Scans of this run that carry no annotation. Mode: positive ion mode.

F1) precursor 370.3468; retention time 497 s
MZ = [328.2451,327.2379,326.1939,325.2252,313.2249,287.2066,175.1527,151.0889,143.0256,137.1435,132.1075,109.1042,105.0762,98.0621,97.1042,95.0884,86.1001,81.0799]
height = [10,26,10,16,12,12,10,9,12,10,100,17,11,10,12,22,77,10]

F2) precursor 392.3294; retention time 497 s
MZ = [392.3292,390.2066,349.2419,346.2032,345.2237,343.2246,328.1692,307.1445,281.3312,280.2686,279.2334,260.2611,235.0747,208.9169,183.0324,171.0672,155.0858,83.0882]
height = [100,11,18,13,11,12,13,11,11,11,14,14,13,13,11,15,11,12]

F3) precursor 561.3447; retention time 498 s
MZ = [561.3457,559.4039,479.3056,448.2905,446.2877,374.2355,351.2667,307.2086,303.2290,302.2253,301.2233,281.2745,253.7595,246.1755,214.0279,213.0896,145.1110,125.0932]
height = [100,18,7,13,10,9,7,6,23,38,48,6,8,6,6,6,6,6]

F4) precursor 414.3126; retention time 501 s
MZ = [414.3118,373.3285,367.2042,354.3251,333.8646,303.1454,302.1632,283.2886,188.1782,166.0898,155.0809,146.0634,142.9495,136.0747,133.1019,131.0562,120.0846,85.1027]
height = [100,7,5,5,6,5,5,5,5,5,6,5,5,5,5,5,19,6]

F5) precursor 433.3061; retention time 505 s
MZ = [433.3069,431.2505,423.1424,403.9137,391.1909,375.3116,373.2042,363.1783,349.1961,343.2742,339.1065,332.2159,263.1597,233.0843,166.0850,163.0826,120.0772,108.0477]
height = [100,19,11,10,14,11,11,14,11,11,11,10,10,10,14,10,16,9]

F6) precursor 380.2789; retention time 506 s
MZ = [380.2821,344.0886,337.1745,317.1864,315.1787,313.1981,295.1818,293.1770,240.8569,233.1238,214.2466,204.0576,143.8273,128.0611,124.9066,121.0991,95.0045,91.0548]
height = [100,40,49,40,38,53,42,39,40,41,41,39,41,44,39,44,44,44]

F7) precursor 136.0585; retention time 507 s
MZ = [136.0584,128.9200,121.0294,120.0376,119.0539,119.0297,109.0505,95.0823,93.0252,92.0462,92.0190]
height = [21,9,11,4,11,100,14,14,10,16,13]

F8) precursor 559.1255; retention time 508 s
MZ = [559.1266,357.0664,323.1617,303.2109,302.2085,301.2074,285.0056,270.2453,241.0436,227.0346,223.9034,223.0631,174.1168,164.9232,146.0945,144.0759,129.0939,125.1692]
height = [100,8,8,10,7,63,9,7,6,10,6,11,8,10,6,6,7,7]

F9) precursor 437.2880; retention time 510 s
MZ = [437.2862,429.3135,398.3436,352.2593,351.2530,338.0960,301.2075,299.2574,227.0936,195.0611,165.0532,164.9281,154.9780,143.0055,140.0352,137.0425,129.0544,120.0875]
height = [100,11,9,10,12,9,10,12,9,18,10,11,10,9,13,9,10,10]

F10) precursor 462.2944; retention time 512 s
MZ = [462.2948,375.0898,345.0877,292.1857,289.1625,287.1874,220.1052,210.0506,195.0358,166.0851,159.0870,139.1614,135.1200,134.0315,117.9889,116.0081,95.0848,90.9759]
height = [100,4,4,4,4,4,4,4,4,4,4,5,4,4,7,4,6,5]

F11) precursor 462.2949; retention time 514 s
MZ = [462.2959,460.4122,460.2427,447.3734,419.2463,416.1910,403.1827,379.2748,323.2110,310.2173,248.1375,242.9107,210.0505,166.0891,140.1081,137.0355,120.9604,103.9818]
height = [100,10,12,10,19,10,10,10,13,11,10,10,14,10,11,11,11,12]

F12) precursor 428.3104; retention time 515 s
MZ = [428.3099,426.4686,426.2955,425.4874,409.2599,385.2206,234.0811,197.0366,189.0219,177.1689,174.0891,168.1086,136.0619,127.0766,120.0833,117.0696,91.0592,81.0746]
height = [100,9,10,7,7,9,7,8,8,8,7,7,7,8,9,7,8,8]

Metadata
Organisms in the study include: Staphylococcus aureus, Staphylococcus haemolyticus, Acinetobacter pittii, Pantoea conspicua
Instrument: maXis
Method: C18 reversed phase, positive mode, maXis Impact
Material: bacterial isolate extract
Extract: 50% methanol
Project: Metabolome vs Metagenome Project
Tags: Bacteria, ISS
Accession: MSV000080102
